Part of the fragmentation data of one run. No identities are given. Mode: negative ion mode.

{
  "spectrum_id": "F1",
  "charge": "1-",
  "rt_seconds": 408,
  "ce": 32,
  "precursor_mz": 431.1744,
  "mzs": [125.0934,139.8688,156.9621,160.8381,160.9959,162.8325,192.9833,203.0064,226.9931,228.9956,252.9801,260.9918,268.9761,278.9800,302.9982,304.9783,306.9785,308.9917,344.9500,348.2030,366.9798,371.1620],
  "intensities": [0.66,0.49,0.55,0.95,0.61,0.79,0.67,0.52,0.56,0.56,0.67,0.57,0.82,0.85,0.56,0.67,1.00,0.58,0.50,0.51,0.62,0.50]
}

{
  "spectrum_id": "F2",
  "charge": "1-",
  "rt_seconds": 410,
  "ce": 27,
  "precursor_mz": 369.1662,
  "mzs": [146.9657,157.8761,160.8897,170.1393,178.9937,222.9865,236.9898,267.1090,274.8885,282.9937,329.9771,369.1665],
  "intensities": [0.01,0.01,0.01,0.01,0.01,0.01,0.01,0.02,0.01,0.01,0.01,1.00]
}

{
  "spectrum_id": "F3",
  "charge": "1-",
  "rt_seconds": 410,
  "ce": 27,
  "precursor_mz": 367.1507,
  "mzs": [145.9904,162.9918,163.0074,178.9837,202.9946,215.0033,216.9792,218.9707,222.9918,240.9506,242.9845,244.9832,259.0827,279.9739,282.9784,287.1501,290.9869,304.9418,320.9808,322.0251,328.9781,367.1492],
  "intensities": [0.01,0.05,0.01,0.03,0.02,0.03,0.04,0.03,0.02,0.03,0.01,0.02,0.01,0.05,0.03,0.04,0.07,0.03,0.03,0.03,0.05,1.00]
}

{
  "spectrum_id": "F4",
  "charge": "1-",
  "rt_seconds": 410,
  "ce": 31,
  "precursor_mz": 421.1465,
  "mzs": [116.9779,118.8872,134.9814,199.0371,204.9848,214.9745,223.0028,231.9977,244.9781,248.9823,266.9806,276.9346,278.9830,282.9408,285.9774,294.9917,310.9355,311.9682,334.9676,334.9930,337.9749,367.1502],
  "intensities": [0.31,0.32,0.30,0.46,0.50,0.29,0.26,0.29,0.38,0.32,0.44,0.31,0.39,0.51,0.55,0.28,0.28,0.37,0.51,0.47,0.29,1.00]
}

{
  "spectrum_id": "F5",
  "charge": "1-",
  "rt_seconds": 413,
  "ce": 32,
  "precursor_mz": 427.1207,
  "mzs": [340.9719,367.1449,369.1651,370.1676,371.1676],
  "intensities": [0.04,0.05,1.00,0.25,0.05]
}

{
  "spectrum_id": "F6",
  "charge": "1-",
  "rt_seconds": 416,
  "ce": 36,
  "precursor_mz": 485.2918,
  "mzs": [101.0184,112.9779,118.9895,125.0124,130.9761,144.8669,146.9779,178.9901,200.9711,290.9211,302.9396,302.9800,316.9754,322.9846,332.9688,342.9879,367.1465,368.1560,369.1075,369.1667,370.1668,378.9324],
  "intensities": [0.10,0.15,0.11,0.19,0.11,0.16,0.10,0.10,0.17,0.11,0.13,0.64,0.17,0.13,0.16,0.10,0.22,0.15,0.14,1.00,0.30,0.13]
}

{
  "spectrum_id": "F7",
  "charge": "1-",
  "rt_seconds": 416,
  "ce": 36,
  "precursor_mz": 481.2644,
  "mzs": [108.9769,112.9814,114.8858,116.0155,182.9817,206.9846,232.9857,240.9721,242.9817,252.9843,268.9738,272.9906,290.9550,290.9846,296.9609,316.9805,318.9765,358.9591,367.1512,369.1384,369.1683,384.9659],
  "intensities": [0.22,0.26,0.20,0.25,0.23,0.23,0.29,0.23,0.24,0.45,0.44,0.23,0.27,0.44,0.23,0.23,0.36,0.27,0.46,0.24,1.00,0.23]
}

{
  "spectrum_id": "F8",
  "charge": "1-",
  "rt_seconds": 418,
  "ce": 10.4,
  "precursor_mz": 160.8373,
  "mzs": [100.9206,116.8759,117.1320,117.9948,118.9894,144.8845,160.8352],
  "intensities": [0.25,0.41,0.05,0.44,0.35,0.45,1.00]
}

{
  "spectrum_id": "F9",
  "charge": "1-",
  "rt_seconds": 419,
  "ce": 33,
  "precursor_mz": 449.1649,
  "mzs": [122.9997,152.1220,178.9902,206.9841,207.0139,218.9771,244.9576,254.9584,266.9908,278.9796,287.9658,288.9908,306.9817,315.2248,328.9721,331.1848,331.2163,332.2254,332.9563,368.9844,372.1730,392.2212],
  "intensities": [0.52,0.56,1.00,0.56,0.71,0.48,0.56,0.67,0.54,0.56,0.52,0.47,0.52,0.63,0.75,0.55,0.81,0.68,0.47,0.52,0.47,0.47]
}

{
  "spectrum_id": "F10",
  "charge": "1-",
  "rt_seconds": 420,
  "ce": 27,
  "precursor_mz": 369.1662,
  "mzs": [121.0276,132.9719,156.9131,189.9896,233.0951,233.9065,264.9807,282.9670,290.9817,298.9881,308.9864,311.2362,322.9489,329.9785,349.9155,353.1387,369.1657],
  "intensities": [0.01,0.01,0.01,0.01,0.01,0.01,0.02,0.01,0.01,0.01,0.01,0.01,0.01,0.01,0.02,0.01,1.00]
}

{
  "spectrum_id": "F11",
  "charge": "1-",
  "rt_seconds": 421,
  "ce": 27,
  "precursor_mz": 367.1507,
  "mzs": [133.9754,152.9863,179.9974,207.0038,222.9311,222.9917,232.9645,247.9656,264.9307,266.9599,270.9644,280.9764,290.9756,302.9688,304.9783,311.0883,328.9110,330.0081,332.9705,347.9783,349.0033,367.1494],
  "intensities": [0.06,0.04,0.04,0.03,0.08,0.03,0.05,0.05,0.07,0.03,0.06,0.05,0.07,0.03,0.05,0.04,0.07,0.04,0.04,0.06,0.04,1.00]
}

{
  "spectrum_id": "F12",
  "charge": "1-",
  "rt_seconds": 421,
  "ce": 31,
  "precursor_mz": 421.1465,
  "mzs": [164.9907,169.0035,182.9810,226.9819,238.9872,254.9632,260.9643,266.9783,278.9780,284.0005,290.9833,298.9495,302.9817,316.9750,331.0078,334.9729,334.9923,336.9529,340.9764,341.0988,342.9748,367.1486],
  "intensities": [0.18,0.19,0.20,0.24,0.22,0.23,0.18,0.35,1.00,0.21,0.19,0.22,0.25,0.29,0.20,0.20,0.25,0.28,0.35,0.28,0.33,0.63]
}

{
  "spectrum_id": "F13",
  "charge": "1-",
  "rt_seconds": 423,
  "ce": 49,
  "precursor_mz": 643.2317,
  "mzs": [101.0523,131.9260,152.0427,160.8265,162.8287,165.0518,178.9859,179.8337,194.0331,268.9953,287.0204,298.9657,306.9639,312.9715,342.9790,345.0678,366.9749,379.9616,380.9797,387.9916,407.1525,546.1409],
  "intensities": [0.62,0.83,0.48,0.55,0.41,1.00,0.38,0.56,0.36,0.61,0.40,0.39,0.66,0.38,0.48,0.42,0.46,0.36,0.36,0.34,0.51,0.38]
}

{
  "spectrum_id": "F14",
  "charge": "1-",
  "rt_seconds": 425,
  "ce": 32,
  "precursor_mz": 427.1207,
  "mzs": [367.1552,369.1673,370.1702,371.1681],
  "intensities": [0.10,1.00,0.33,0.05]
}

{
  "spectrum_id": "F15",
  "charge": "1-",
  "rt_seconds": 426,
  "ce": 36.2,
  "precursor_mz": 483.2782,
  "mzs": [170.8788,199.1645,210.9955,232.9758,234.9963,252.9830,258.9919,274.9886,278.9794,286.9416,290.9778,302.9789,316.9780,318.9755,322.9904,331.2216,336.9546,340.9768,346.9892,367.1535,369.1644,399.2852],
  "intensities": [0.35,0.74,0.51,0.32,0.33,0.40,0.31,0.28,0.35,0.31,0.67,0.49,0.33,0.54,0.69,0.52,0.30,0.37,0.28,0.69,1.00,0.32]
}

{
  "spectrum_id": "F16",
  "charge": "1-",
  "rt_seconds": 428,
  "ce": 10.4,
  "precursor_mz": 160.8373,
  "mzs": [116.9280,118.0200,142.9076,143.8584,146.9697,160.8369],
  "intensities": [0.11,0.56,0.63,0.41,0.53,1.00]
}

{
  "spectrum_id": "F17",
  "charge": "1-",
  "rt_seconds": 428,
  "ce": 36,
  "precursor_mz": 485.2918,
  "mzs": [112.9844,115.1405,143.0369,154.9899,168.0701,171.0991,192.0298,201.0028,208.9919,266.9612,284.9708,302.9213,302.9798,320.9866,322.9870,323.9745,340.9784,351.1015,362.9876,367.1043,369.1388,369.1676],
  "intensities": [0.52,0.61,0.34,0.42,0.66,0.35,0.35,0.34,0.39,0.37,0.34,0.35,0.60,0.34,0.33,0.59,0.45,0.34,0.43,0.37,0.53,1.00]
}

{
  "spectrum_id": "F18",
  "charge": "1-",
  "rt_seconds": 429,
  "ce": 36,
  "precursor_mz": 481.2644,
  "mzs": [112.9802,112.9971,172.8733,199.1636,205.0051,228.9693,238.9965,245.0218,255.1906,276.9821,290.9802,291.0042,291.2300,296.9893,300.9846,318.9657,331.2227,340.9785,353.9777,367.1500,369.1603,400.9511],
  "intensities": [0.27,0.34,0.69,0.34,0.26,0.26,0.28,0.25,0.35,0.27,0.41,0.33,0.40,0.26,0.31,0.69,0.35,0.25,0.25,0.50,1.00,0.25]
}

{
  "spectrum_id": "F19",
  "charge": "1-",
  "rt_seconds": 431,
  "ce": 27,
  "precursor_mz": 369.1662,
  "mzs": [139.0047,169.9398,169.9895,192.0686,202.9807,204.9418,222.9599,227.0816,228.9798,244.9778,259.9796,266.9757,278.9264,284.9887,290.9805,292.0045,301.0020,304.9783,328.9666,328.9850,333.1593,369.1676],
  "intensities": [0.01,0.01,0.01,0.02,0.01,0.01,0.01,0.01,0.01,0.01,0.01,0.01,0.02,0.01,0.01,0.01,0.01,0.01,0.02,0.01,0.02,1.00]
}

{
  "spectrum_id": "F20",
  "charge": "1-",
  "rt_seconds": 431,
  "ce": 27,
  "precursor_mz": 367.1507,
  "mzs": [122.9718,178.9590,202.9906,213.1159,216.9785,227.0085,243.0009,252.9734,254.9748,259.0948,266.9724,300.9853,302.9784,304.9771,306.9716,308.9746,320.9729,328.9272,328.9710,330.9682,340.9772,367.1507],
  "intensities": [0.08,0.05,0.05,0.05,0.04,0.04,0.04,0.06,0.04,0.05,0.04,0.08,0.04,0.07,0.04,0.05,0.04,0.04,0.07,0.04,0.07,1.00]
}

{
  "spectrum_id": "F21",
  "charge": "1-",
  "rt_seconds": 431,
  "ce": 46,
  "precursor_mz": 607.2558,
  "mzs": [121.9983,137.0198,137.9927,152.0450,153.0517,167.0416,167.0662,181.0093,182.0123,197.0401,211.0546,212.0287,212.0474,223.0542,236.0853,249.0939,316.1127,316.9943,380.1718,544.5942,577.2143,592.2321],
  "intensities": [0.07,0.66,0.16,0.37,0.19,0.10,1.00,0.50,0.08,0.21,0.87,0.08,0.07,0.07,0.09,0.16,0.08,0.08,0.08,0.17,0.09,0.08]
}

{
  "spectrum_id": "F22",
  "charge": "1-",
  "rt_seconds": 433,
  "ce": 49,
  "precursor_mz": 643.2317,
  "mzs": [134.9759,136.0039,167.0605,211.9577,215.0679,234.9812,248.9943,251.0094,258.9778,272.9911,321.1338,329.9804,332.9865,337.0459,364.9335,444.9624,479.9473,577.1903],
  "intensities": [0.39,0.83,0.69,0.57,0.15,0.26,1.00,0.77,0.23,0.23,0.15,0.70,0.48,0.33,0.23,0.16,0.08,0.95]
}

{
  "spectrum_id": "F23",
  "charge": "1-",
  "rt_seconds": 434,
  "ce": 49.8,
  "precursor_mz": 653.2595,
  "mzs": [136.9887,137.0206,138.0236,152.0081,152.0390,167.0669,168.0699,181.0095,182.0056,185.0655,196.9873,197.0384,202.9269,211.0541,282.8010,316.9643,380.1648,381.1645,559.2369,577.2129,578.1887,592.2344],
  "intensities": [0.10,1.00,0.19,0.12,0.19,0.97,0.12,0.74,0.16,0.13,0.09,0.18,0.10,0.87,0.16,0.09,0.29,0.11,0.10,0.31,0.12,0.14]
}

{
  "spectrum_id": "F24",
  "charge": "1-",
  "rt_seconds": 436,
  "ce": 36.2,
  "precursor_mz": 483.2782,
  "mzs": [116.0079,175.8856,199.1295,199.1654,235.0846,260.9757,278.9898,290.9762,302.9746,309.9782,319.9634,322.9884,340.9772,364.9976,367.1500,369.1651,370.1633,376.9467,399.2853,427.2133,448.3011,449.3070],
  "intensities": [0.30,0.35,0.30,0.92,0.31,0.38,0.54,0.65,1.00,0.49,0.31,0.82,0.38,0.33,0.34,0.81,0.31,0.31,0.53,0.30,0.77,0.36]
}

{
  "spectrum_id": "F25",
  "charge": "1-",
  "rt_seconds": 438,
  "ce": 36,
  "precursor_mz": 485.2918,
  "mzs": [115.0749,132.9856,140.9743,164.9788,192.9674,209.9903,252.9813,266.9689,272.9730,276.9807,302.9757,310.9421,316.9758,320.9873,322.9776,325.0045,342.9998,346.9850,360.9738,364.9891,369.1690,370.1697],
  "intensities": [0.39,0.29,0.33,0.25,0.26,0.29,0.28,0.29,0.32,0.40,1.00,0.31,0.29,0.35,0.35,0.32,0.31,0.24,0.36,0.25,0.62,0.44]
}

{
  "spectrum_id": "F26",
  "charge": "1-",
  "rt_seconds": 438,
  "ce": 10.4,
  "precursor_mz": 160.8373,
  "mzs": [116.9280,118.0147,118.0276,119.1045,145.8869,160.8378],
  "intensities": [0.07,0.55,0.29,0.16,0.11,1.00]
}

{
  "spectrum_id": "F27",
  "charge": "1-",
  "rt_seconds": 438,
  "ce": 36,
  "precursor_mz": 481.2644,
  "mzs": [113.0175,115.0703,146.9867,160.9958,199.1620,228.9772,252.9740,256.2284,268.9678,288.9919,290.9216,290.9783,300.9846,318.9758,331.2224,332.9704,340.9585,340.9720,364.2515,369.1554,399.2828,448.3014],
  "intensities": [0.37,0.93,0.43,0.34,0.97,0.36,0.34,0.46,0.36,0.35,0.34,0.87,0.37,0.64,1.00,0.47,0.48,0.45,0.45,0.48,0.59,0.62]
}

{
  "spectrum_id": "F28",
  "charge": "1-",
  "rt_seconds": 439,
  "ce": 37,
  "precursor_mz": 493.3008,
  "mzs": [113.0204,114.9984,115.0723,117.0128,145.0455,224.0557,264.9840,266.9807,271.2218,273.0096,301.2102,304.9968,312.9922,329.2001,330.2120,331.2205,332.1768,332.1970,332.2251,399.2141,399.2826,400.2836],
  "intensities": [0.36,0.07,0.47,0.07,0.09,0.11,0.10,0.08,1.00,0.07,0.06,0.06,0.07,0.11,0.07,0.97,0.09,0.06,0.27,0.08,0.54,0.19]
}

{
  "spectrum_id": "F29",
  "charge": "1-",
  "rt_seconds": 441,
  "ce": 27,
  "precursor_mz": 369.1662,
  "mzs": [144.9841,158.9084,202.9856,204.9500,229.9978,248.9841,256.1537,270.9756,278.9599,284.9828,292.9731,302.9809,304.9733,308.9864,312.9407,313.2259,321.9739,328.9834,330.9372,337.2314,348.9644,369.1665],
  "intensities": [0.02,0.01,0.01,0.01,0.01,0.01,0.01,0.01,0.01,0.02,0.02,0.02,0.02,0.01,0.02,0.02,0.01,0.01,0.01,0.01,0.02,1.00]
}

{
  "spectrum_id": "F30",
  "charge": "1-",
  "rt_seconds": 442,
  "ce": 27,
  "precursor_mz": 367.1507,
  "mzs": [148.9604,154.9825,164.9809,173.0916,191.0000,191.8853,202.9905,222.9940,244.9833,254.9529,254.9976,260.9941,280.9704,282.9770,286.9906,290.9816,296.8789,302.9781,328.9339,328.9772,348.9835,367.1502],
  "intensities": [0.06,0.04,0.06,0.09,0.09,0.05,0.05,0.04,0.07,0.09,0.06,0.15,0.09,0.07,0.05,0.07,0.05,0.13,0.04,0.16,0.05,1.00]
}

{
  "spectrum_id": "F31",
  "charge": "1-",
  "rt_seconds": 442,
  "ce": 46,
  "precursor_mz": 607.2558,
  "mzs": [121.9969,135.0397,137.0173,138.0235,144.8674,152.0408,167.0662,181.0084,182.0169,197.0191,197.0410,198.0677,199.0853,211.0556,212.0531,305.1252,350.1427,380.1663,381.1720,577.2103,592.2311,593.2335],
  "intensities": [0.11,0.07,0.50,0.11,0.07,0.27,0.55,0.19,0.07,0.07,0.21,0.07,0.08,1.00,0.09,0.10,0.09,0.17,0.10,0.10,0.11,0.08]
}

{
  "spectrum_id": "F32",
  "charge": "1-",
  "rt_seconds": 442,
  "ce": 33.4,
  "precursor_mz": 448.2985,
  "mzs": [112.1340,115.0681,127.0684,128.9870,149.8371,228.9856,256.9701,264.9740,266.9759,278.9787,296.9866,304.9955,315.2737,316.9735,331.2014,331.2231,344.9724,386.2994,387.2921,390.9465,402.2345,448.2980],
  "intensities": [0.04,0.10,0.06,0.05,0.05,0.06,0.09,0.05,0.05,0.05,0.04,0.07,0.06,0.07,0.05,0.10,0.05,0.11,0.09,0.04,0.05,1.00]
}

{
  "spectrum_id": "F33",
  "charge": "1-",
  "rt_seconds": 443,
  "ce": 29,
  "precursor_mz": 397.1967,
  "mzs": [136.0044,154.9822,182.0242,206.9824,232.9982,244.9790,252.9807,266.9780,267.0069,272.9879,290.9784,291.9822,310.9879,312.9767,318.9753,328.9742,328.9930,340.9712,356.9695,360.9882,378.9644,397.1967],
  "intensities": [0.05,0.07,0.17,0.07,0.05,0.10,0.06,0.07,0.06,0.05,0.24,0.09,0.07,0.06,0.07,0.10,0.06,0.08,0.09,0.06,0.12,1.00]
}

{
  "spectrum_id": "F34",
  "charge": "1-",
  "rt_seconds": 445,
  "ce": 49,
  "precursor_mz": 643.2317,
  "mzs": [112.9675,142.8786,148.9988,158.9833,160.0099,163.8362,167.0693,169.0616,211.0603,216.9753,242.9492,248.9777,250.8165,315.9677,324.9674,328.9713,352.9700,371.9797,390.9620,454.9506,577.2117,579.1583],
  "intensities": [0.43,0.46,1.00,0.39,0.74,0.30,0.40,0.55,0.41,0.57,0.48,0.55,0.72,0.44,0.58,0.34,0.25,0.45,0.32,0.33,0.33,0.26]
}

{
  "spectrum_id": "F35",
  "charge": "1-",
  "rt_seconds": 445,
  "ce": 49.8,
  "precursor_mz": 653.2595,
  "mzs": [123.0066,137.0181,137.9951,138.0267,152.0417,167.0670,181.0099,182.0082,197.0364,198.0361,211.0562,212.0596,274.0804,370.9536,380.1374,380.1635,381.1688,577.2104,578.2130,592.1541,592.2342,593.2340],
  "intensities": [0.10,0.69,0.11,0.30,0.14,0.54,0.70,0.17,0.18,0.12,1.00,0.15,0.16,0.12,0.17,0.11,0.15,0.24,0.21,0.11,0.23,0.14]
}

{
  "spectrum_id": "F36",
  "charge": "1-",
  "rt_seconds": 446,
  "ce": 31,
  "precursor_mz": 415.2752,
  "mzs": [115.0731,216.9793,266.9788,287.0090,306.9766,309.9794,310.9857,315.9178,316.9770,317.9384,328.9747,330.9752,331.1769,331.2195,332.2241,356.9781,378.9654,387.2754,388.2935,396.9619,398.9810,415.2762],
  "intensities": [0.82,0.08,0.19,0.07,0.07,0.07,0.08,0.07,0.07,0.07,0.16,0.11,0.18,1.00,0.34,0.12,0.13,0.13,0.08,0.08,0.07,0.25]
}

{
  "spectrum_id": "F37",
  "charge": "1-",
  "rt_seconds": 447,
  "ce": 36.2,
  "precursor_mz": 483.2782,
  "mzs": [113.0226,114.0256,115.0731,126.0511,146.9738,162.9951,180.9771,279.0071,291.9818,302.9810,318.9878,322.9615,331.2140,356.1231,370.1364,399.2172,399.2804,400.2481,400.2933,405.3138,448.3020,450.3038],
  "intensities": [0.15,0.18,0.66,0.17,0.24,0.35,0.16,0.14,0.21,0.16,0.13,0.14,0.34,0.23,0.16,0.17,0.33,0.29,0.34,0.15,1.00,0.15]
}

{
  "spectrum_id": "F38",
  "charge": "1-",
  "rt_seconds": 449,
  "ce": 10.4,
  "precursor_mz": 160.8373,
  "mzs": [116.9062,118.0079,140.9935,143.8630,160.8378],
  "intensities": [0.09,0.07,0.19,0.20,1.00]
}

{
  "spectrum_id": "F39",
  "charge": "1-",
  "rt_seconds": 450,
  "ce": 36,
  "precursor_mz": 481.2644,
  "mzs": [104.9942,113.0195,115.0737,117.0076,152.9864,252.9843,256.2279,290.9778,291.9848,312.9795,322.9810,328.9770,331.2191,354.9896,367.1147,367.1481,369.1656,399.2544,399.2786,400.2659,448.2301,448.2921],
  "intensities": [0.20,0.83,0.70,0.25,0.28,0.38,0.20,0.32,0.20,0.25,0.21,0.23,1.00,0.32,0.27,0.23,0.49,0.37,0.45,0.27,0.25,0.95]
}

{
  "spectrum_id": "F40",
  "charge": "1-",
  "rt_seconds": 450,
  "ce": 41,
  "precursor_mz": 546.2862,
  "mzs": [152.9911,168.0388,224.0625,271.2214,272.2251],
  "intensities": [0.05,0.05,0.15,1.00,0.23]
}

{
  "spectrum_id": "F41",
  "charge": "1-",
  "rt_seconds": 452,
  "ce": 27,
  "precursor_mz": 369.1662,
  "mzs": [129.0819,148.8933,155.1039,222.9919,241.9841,242.9708,264.9657,264.9850,269.0704,280.9782,288.9865,290.9566,290.9768,304.9805,320.9747,328.9644,328.9792,330.9706,340.9514,352.9042,352.9658,369.1667],
  "intensities": [0.02,0.01,0.02,0.02,0.01,0.02,0.01,0.02,0.01,0.02,0.01,0.01,0.01,0.01,0.03,0.01,0.03,0.01,0.02,0.01,0.02,1.00]
}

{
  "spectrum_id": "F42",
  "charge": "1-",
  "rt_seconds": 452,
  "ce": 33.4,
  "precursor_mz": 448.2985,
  "mzs": [154.0912,192.9865,208.0013,210.9966,221.8390,225.1798,227.1923,232.9768,240.9659,244.9784,266.9838,286.1426,292.9795,330.2357,331.2206,340.9427,344.9496,385.1371,386.2968,404.3134,408.9953,448.2986],
  "intensities": [0.04,0.03,0.03,0.03,0.03,0.03,0.07,0.03,0.04,0.05,0.03,0.03,0.05,0.03,0.10,0.03,0.04,0.03,0.11,0.03,0.03,1.00]
}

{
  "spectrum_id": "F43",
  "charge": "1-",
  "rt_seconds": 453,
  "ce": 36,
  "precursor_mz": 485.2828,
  "mzs": [146.9782,154.9868,172.8755,182.9820,212.8463,226.9720,232.9805,242.0154,267.0749,271.0157,290.9812,302.9815,313.9724,322.9837,328.9774,332.2176,368.9720,369.1419,429.1840,448.2876,449.2625,449.3040],
  "intensities": [0.45,0.52,0.72,0.46,0.44,0.77,0.47,0.56,0.44,0.42,1.00,0.98,0.49,0.80,0.42,0.45,0.55,0.67,0.47,0.86,0.60,0.63]
}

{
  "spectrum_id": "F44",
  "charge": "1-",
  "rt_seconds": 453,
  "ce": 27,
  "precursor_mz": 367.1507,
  "mzs": [118.9881,151.1415,152.0586,156.1725,190.9864,203.8349,222.9685,232.9861,244.9842,278.9501,278.9697,288.9644,300.9836,302.9445,302.9818,306.9821,328.9476,328.9815,346.9910,348.9878,351.9890,367.1489],
  "intensities": [0.09,0.26,0.11,0.12,0.06,0.06,0.06,0.09,0.06,0.11,0.09,0.06,0.06,0.12,0.10,0.07,0.12,0.13,0.06,0.12,0.06,1.00]
}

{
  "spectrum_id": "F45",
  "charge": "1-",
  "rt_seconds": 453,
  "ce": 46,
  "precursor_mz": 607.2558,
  "mzs": [112.9642,123.0060,137.0030,137.0214,138.0242,142.8651,152.0441,153.0470,162.8364,167.0645,181.0086,182.0123,197.0399,211.0552,212.0478,212.0595,231.0099,232.9987,235.0578,316.1149,577.2139,592.2435],
  "intensities": [0.15,0.22,0.24,1.00,0.23,0.15,0.24,0.28,0.14,0.99,0.60,0.19,0.26,0.93,0.15,0.18,0.14,0.15,0.24,0.21,0.22,0.15]
}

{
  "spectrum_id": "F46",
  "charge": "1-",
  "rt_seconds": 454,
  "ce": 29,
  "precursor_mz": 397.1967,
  "mzs": [113.0224,137.0928,182.0023,182.0229,190.9865,192.9871,194.9815,213.1169,216.9650,236.9950,252.9870,288.9763,292.9743,318.9763,320.9855,340.9630,341.1663,356.9707,360.9805,378.9767,379.0185,397.1949],
  "intensities": [0.07,0.07,0.06,0.17,0.05,0.06,0.05,0.05,0.06,0.06,0.08,0.07,0.07,0.05,0.05,0.09,0.05,0.11,0.07,0.07,0.05,1.00]
}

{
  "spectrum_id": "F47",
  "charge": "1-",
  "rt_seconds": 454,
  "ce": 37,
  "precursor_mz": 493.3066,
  "mzs": [113.0208,115.0729,139.9933,204.9926,244.9801,248.9924,271.2211,272.2234,290.9904,301.2044,302.9824,322.9890,329.2002,330.9742,331.2201,332.2198,343.2186,346.9654,399.2828,400.2845,401.2870,450.3036],
  "intensities": [0.20,0.88,0.07,0.06,0.07,0.05,0.84,0.07,0.11,0.11,0.11,0.08,0.14,0.09,0.91,0.31,0.11,0.08,1.00,0.39,0.07,0.07]
}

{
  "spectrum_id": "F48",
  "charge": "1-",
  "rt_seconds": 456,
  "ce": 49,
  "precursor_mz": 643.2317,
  "mzs": [146.9824,152.0449,178.8266,184.9988,197.8688,204.9405,211.0260,211.0515,243.0035,257.9797,277.9851,281.0001,309.0536,315.1400,323.9700,328.9461,353.0219,370.9405,370.9881,410.9794,442.9688,447.1245],
  "intensities": [0.57,0.42,0.35,0.33,0.44,0.44,0.48,0.32,0.32,0.32,0.48,0.50,0.29,0.59,0.31,0.39,0.42,0.47,0.41,0.31,0.51,1.00]
}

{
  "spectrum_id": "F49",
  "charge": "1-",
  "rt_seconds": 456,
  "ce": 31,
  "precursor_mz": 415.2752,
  "mzs": [101.0590,115.0722,154.9893,222.9843,240.9842,266.9844,278.9853,287.9471,290.9764,292.9643,302.9455,318.9701,328.9748,331.2193,332.2213,340.9731,346.9443,358.9427,386.2718,387.2874,398.9822,415.2794],
  "intensities": [0.06,0.50,0.06,0.05,0.06,0.10,0.07,0.06,0.18,0.05,0.06,0.07,0.09,1.00,0.22,0.05,0.07,0.08,0.06,0.17,0.08,0.20]
}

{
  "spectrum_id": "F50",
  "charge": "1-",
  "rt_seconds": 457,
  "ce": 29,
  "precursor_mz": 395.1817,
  "mzs": [108.9861,166.9835,182.0229,190.9849,214.9747,222.9968,248.9721,254.9865,266.9784,272.9809,276.9821,288.9697,290.9813,306.9739,314.9779,316.9868,318.9707,336.9834,354.9718,356.9690,378.9701,395.1806],
  "intensities": [0.09,0.07,0.16,0.08,0.07,0.06,0.06,0.09,0.07,0.08,0.11,0.06,0.08,0.09,0.10,0.08,0.13,0.09,0.10,0.10,0.08,1.00]
}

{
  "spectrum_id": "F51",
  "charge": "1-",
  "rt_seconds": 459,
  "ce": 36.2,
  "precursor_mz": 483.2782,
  "mzs": [112.9249,220.9480,266.9780,281.1496,287.9772,297.2263,310.2108,318.9729,320.9808,322.9562,326.9531,327.9696,331.2181,339.9226,352.9745,357.9720,382.9843,399.2828,400.2894,404.9702,428.0636,448.2856],
  "intensities": [0.24,0.19,0.24,0.23,0.32,0.26,0.19,0.46,0.22,0.38,0.44,0.31,0.65,0.20,0.19,0.32,0.21,1.00,0.24,0.18,0.27,0.95]
}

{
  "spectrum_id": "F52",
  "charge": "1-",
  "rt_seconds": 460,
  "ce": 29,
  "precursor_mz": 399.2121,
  "mzs": [158.9567,162.8939,177.0822,192.9769,198.9479,247.0313,264.9854,266.9737,290.9760,294.9711,298.9385,310.9841,316.9772,318.9754,330.9847,332.9688,338.9799,340.9767,350.9795,360.9507,378.9572,399.2106],
  "intensities": [0.03,0.03,0.04,0.04,0.03,0.03,0.04,0.07,0.06,0.05,0.03,0.03,0.04,0.07,0.04,0.04,0.05,0.13,0.05,0.05,0.05,1.00]
}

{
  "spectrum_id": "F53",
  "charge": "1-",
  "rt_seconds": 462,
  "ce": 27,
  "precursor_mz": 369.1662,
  "mzs": [154.9785,191.8073,206.9687,211.1675,215.9809,235.0152,246.9963,266.9731,269.1101,286.9878,287.0139,302.9886,306.9707,320.9871,324.9867,325.1239,328.9734,332.9248,348.9810,352.9506,352.9762,369.1668],
  "intensities": [0.02,0.02,0.02,0.02,0.03,0.02,0.02,0.02,0.02,0.05,0.02,0.02,0.03,0.02,0.03,0.02,0.03,0.02,0.04,0.03,0.02,1.00]
}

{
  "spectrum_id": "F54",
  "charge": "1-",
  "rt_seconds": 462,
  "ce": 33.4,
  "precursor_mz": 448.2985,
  "mzs": [109.0302,113.0200,115.0725,125.8701,197.8954,227.1980,260.9925,264.9621,279.9793,280.9765,281.9461,340.9709,342.9870,366.2679,369.1260,381.1381,386.2908,387.2995,404.2863,404.3145,423.9968,448.2964],
  "intensities": [0.06,0.11,0.06,0.05,0.05,0.18,0.06,0.05,0.08,0.04,0.05,0.05,0.05,0.04,0.11,0.05,0.16,0.08,0.05,0.04,0.08,1.00]
}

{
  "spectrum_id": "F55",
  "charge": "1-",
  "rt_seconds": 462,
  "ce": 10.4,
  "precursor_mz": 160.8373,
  "mzs": [118.0267,118.8960,125.8466,160.8370],
  "intensities": [0.19,0.03,0.06,1.00]
}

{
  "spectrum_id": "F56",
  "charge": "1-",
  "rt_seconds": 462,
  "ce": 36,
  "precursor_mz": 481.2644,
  "mzs": [112.9818,113.0202,114.0185,115.0708,126.0221,146.9820,204.9879,257.2388,268.9832,310.9895,318.9663,329.2086,330.1739,331.2174,363.2459,369.1727,384.9807,397.2626,398.2614,399.2814,400.2834,448.2997],
  "intensities": [0.25,0.36,0.35,0.48,0.16,0.18,0.24,0.16,0.23,0.25,0.16,0.28,0.15,0.52,0.15,0.24,0.18,0.21,0.29,0.38,0.17,1.00]
}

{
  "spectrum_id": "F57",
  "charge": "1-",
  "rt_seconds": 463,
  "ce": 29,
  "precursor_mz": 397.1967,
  "mzs": [142.1391,149.0597,154.9888,160.8367,164.9387,182.0246,194.1207,210.9915,228.9868,241.9626,248.9875,290.9810,298.9700,309.0110,316.9688,318.9753,340.9712,356.9708,360.9799,379.9759,380.9683,397.1980],
  "intensities": [0.06,0.04,0.04,0.07,0.04,0.07,0.05,0.05,0.04,0.06,0.07,0.10,0.05,0.06,0.05,0.05,0.09,0.04,0.05,0.05,0.05,1.00]
}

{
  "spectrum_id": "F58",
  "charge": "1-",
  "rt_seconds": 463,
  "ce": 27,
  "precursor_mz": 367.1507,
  "mzs": [108.9774,116.9890,166.9756,196.0027,206.9639,214.9647,216.9796,222.9973,232.9813,242.9826,287.1625,291.0122,303.2996,304.9848,311.1204,316.9780,328.9573,328.9909,329.9812,347.0091,348.9896,367.1511],
  "intensities": [0.08,0.09,0.08,0.09,0.06,0.12,0.08,0.13,0.07,0.11,0.10,0.07,0.07,0.12,0.10,0.09,0.08,0.12,0.10,0.07,0.09,1.00]
}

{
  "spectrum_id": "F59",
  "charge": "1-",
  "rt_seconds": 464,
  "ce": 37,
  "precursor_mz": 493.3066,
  "mzs": [115.0732,116.0777,224.0612,266.9841,269.2077,270.9924,271.2215,301.2104,304.9733,306.9774,322.9885,329.2025,330.1966,330.9538,331.1680,331.2199,332.2255,343.2200,399.2176,399.2830,400.2261,400.2874],
  "intensities": [0.73,0.11,0.07,0.08,0.08,0.07,0.64,0.15,0.07,0.07,0.07,0.10,0.09,0.08,0.16,0.83,0.35,0.16,0.07,1.00,0.07,0.47]
}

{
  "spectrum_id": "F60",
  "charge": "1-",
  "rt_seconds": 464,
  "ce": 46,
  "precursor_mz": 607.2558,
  "mzs": [112.9862,115.0571,116.9874,137.0184,142.9706,152.0456,167.0639,179.0296,181.0070,197.0426,206.9818,211.0305,211.0551,212.0619,213.0553,314.9837,324.9355,349.0229,374.9753,394.9011,577.2080,578.2192],
  "intensities": [0.23,0.21,0.19,1.00,0.16,0.33,0.41,0.19,0.50,0.35,0.18,0.44,0.94,0.17,0.18,0.20,0.18,0.20,0.22,0.22,0.16,0.20]
}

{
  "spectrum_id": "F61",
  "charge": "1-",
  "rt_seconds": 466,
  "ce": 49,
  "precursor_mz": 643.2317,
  "mzs": [121.0266,132.9886,180.9851,187.0923,212.0620,212.1403,242.9861,272.9735,303.0186,317.1309,321.1259,380.9776,383.9698,392.9180,394.0853,403.0529,420.9900,440.9391,447.1241,451.0039,451.9799,498.9023],
  "intensities": [0.33,0.44,0.55,0.31,0.34,0.37,0.41,0.34,1.00,0.25,0.26,0.26,0.33,0.28,0.26,0.42,0.32,0.26,0.55,0.32,0.30,0.26]
}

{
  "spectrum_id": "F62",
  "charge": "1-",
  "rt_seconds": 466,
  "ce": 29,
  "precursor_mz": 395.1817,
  "mzs": [136.1099,154.9875,182.0250,206.9840,230.9812,240.9924,254.9913,266.9725,268.9788,276.9863,287.1263,290.9784,311.0414,316.1830,318.9908,320.1589,328.9762,354.9957,357.0137,374.9510,376.9728,395.1806],
  "intensities": [0.05,0.04,0.08,0.05,0.05,0.08,0.06,0.04,0.05,0.09,0.06,0.12,0.06,0.07,0.06,0.05,0.08,0.05,0.05,0.06,0.04,1.00]
}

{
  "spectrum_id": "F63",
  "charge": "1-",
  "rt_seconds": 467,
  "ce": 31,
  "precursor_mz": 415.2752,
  "mzs": [115.0717,116.0756,160.9827,220.9630,228.9856,229.0045,254.9924,282.9815,290.9826,310.9711,314.9787,316.9801,328.9659,331.2202,332.2180,336.9869,354.9745,356.9745,378.9709,378.9897,388.2831,415.2750],
  "intensities": [0.67,0.10,0.08,0.07,0.12,0.08,0.10,0.13,0.24,0.10,0.09,0.08,0.13,1.00,0.14,0.12,0.09,0.09,0.09,0.11,0.08,0.23]
}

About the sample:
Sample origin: Homo sapiens
Acquired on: Agilent 6550 QTOF
Method: RPLC negative mode
Material: follicular fluid
Run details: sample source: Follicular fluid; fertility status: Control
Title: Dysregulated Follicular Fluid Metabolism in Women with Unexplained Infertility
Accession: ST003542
